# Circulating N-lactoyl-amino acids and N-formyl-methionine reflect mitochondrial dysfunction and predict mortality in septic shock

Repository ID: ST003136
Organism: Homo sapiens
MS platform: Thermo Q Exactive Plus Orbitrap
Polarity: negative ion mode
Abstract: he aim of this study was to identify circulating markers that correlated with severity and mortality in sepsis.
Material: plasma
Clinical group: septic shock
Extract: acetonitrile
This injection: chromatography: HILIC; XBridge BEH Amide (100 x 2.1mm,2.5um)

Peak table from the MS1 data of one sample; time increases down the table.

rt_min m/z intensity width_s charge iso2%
5.85 79.563 9.3e4 11 - -
5.87 985.009 9.9e5 13 - -
5.87 455.014 9.6e5 36 - -
5.87 125.005 9.5e5 21 - -
5.87 143.024 6.3e5 38 - -
5.87 534.017 5.9e5 11 - -
5.87 305.202 5.4e5 15 - -
5.87 920.046 3.9e5 7 2 -
5.87 780.504 3.8e5 9 - -
5.87 386.775 3.7e5 15 2 -
5.87 838.043 3.0e5 18 - -
5.87 423.112 2.5e5 5 - -
5.87 73.002 1.9e5 13 - -
5.87 123.956 1.5e5 24 - -
5.87 444.985 1.5e5 34 - -
5.87 73.002 1.3e5 11 - -
5.89 82.003 8.6e5 15 - -
5.89 128.035 7.2e5 7 - -
5.89 304.848 5.8e5 17 - -
5.89 222.910 4.6e5 24 - -
5.89 661.042 4.2e5 5 - -
5.89 472.037 3.0e5 24 - -
5.89 907.051 2.9e5 5 - -
5.89 228.062 2.8e5 5 - -
5.89 883.089 2.3e5 5 - -
5.89 701.023 2.1e5 20 - -
5.89 371.015 1.6e5 15 - -
5.89 223.082 1.5e5 9 - -
5.89 265.017 1.4e5 8 - -
5.91 331.050 9.6e5 6 - -
5.91 495.056 9.1e5 5 - -
5.91 210.050 7.4e5 5 - -
5.91 801.086 6.8e5 6 - -
5.91 577.059 4.6e5 6 - -
5.91 743.045 4.2e5 5 - -
5.91 223.128 3.9e5 8 - -
5.91 753.003 2.3e5 5 - -
5.91 564.078 2.2e5 8 - -
5.91 122.025 1.6e5 20 - -
5.93 340.051 5.3e5 8 - -
5.93 176.044 4.0e5 11 - -
5.93 125.036 1.9e5 7 - -
5.95 318.069 7.7e5 8 - -
5.95 258.047 7.7e5 9 - -
5.95 223.132 4.0e5 38 - -
5.95 188.104 1.9e5 5 - -
5.97 141.034 7.4e5 7 - -
5.97 268.042 5.6e5 7 - -
5.97 113.993 3.0e5 21 - -
5.97 482.074 2.6e5 9 - -
5.97 504.057 2.3e5 7 - -
5.97 596.054 2.1e5 6 - -
5.97 293.034 1.5e5 5 - -
5.98 517.060 8.5e5 6 - -
5.98 432.048 5.8e5 5 - -
5.98 350.045 5.5e5 7 - -
5.98 400.071 4.8e5 7 - -
5.98 599.064 4.7e5 6 - -
5.98 295.052 4.5e5 8 - -
5.98 514.050 3.6e5 6 - -
5.98 173.068 3.3e5 6 - -
5.98 79.451 2.9e5 5 - -
5.98 681.067 2.8e5 6 - -
5.98 459.059 2.8e5 8 - -
5.98 113.036 2.5e5 12 - -
5.98 211.030 2.4e5 9 - -
5.98 96.009 2.2e5 47 - -
6.00 377.055 3.6e5 9 - -
6.00 289.012 2.0e5 21 - -
6.02 143.035 1.7e5 7 - -
6.02 115.076 1.5e5 17 - -
6.04 237.049 6.6e5 6 - -
6.04 357.042 4.7e5 7 - -
6.04 319.052 4.1e5 3 - -
6.04 439.045 2.2e5 5 - -
6.04 768.955 2.1e5 6 - -
6.04 91.030 1.3e5 14 - -
6.06 790.937 2.8e5 6 - -
6.06 183.014 2.2e5 32 - -
6.08 307.115 6.5e5 5 - -
6.08 141.040 5.5e5 6 - -
6.08 313.135 4.6e5 5 - -
6.08 168.028 4.3e5 6 - -
6.08 250.081 3.5e5 6 - -
6.08 222.912 2.5e5 24 - -
6.08 228.049 1.4e5 6 - -
6.10 449.109 9.7e5 5 - -
6.10 455.129 8.4e5 5 - -
6.10 141.028 7.8e5 24 - -
6.10 256.091 6.2e5 6 - -
6.10 174.088 5.5e5 6 - -
6.10 101.025 5.1e5 21 - -
6.10 131.083 4.1e5 6 - -
6.10 168.078 3.7e5 7 - -
6.10 250.031 3.5e5 7 - -
6.10 338.095 2.4e5 6 - -
6.10 448.112 2.3e5 6 - -
6.10 332.034 2.1e5 5 - -
6.10 239.077 1.6e5 8 - -
6.10 412.992 1.3e5 6 - -
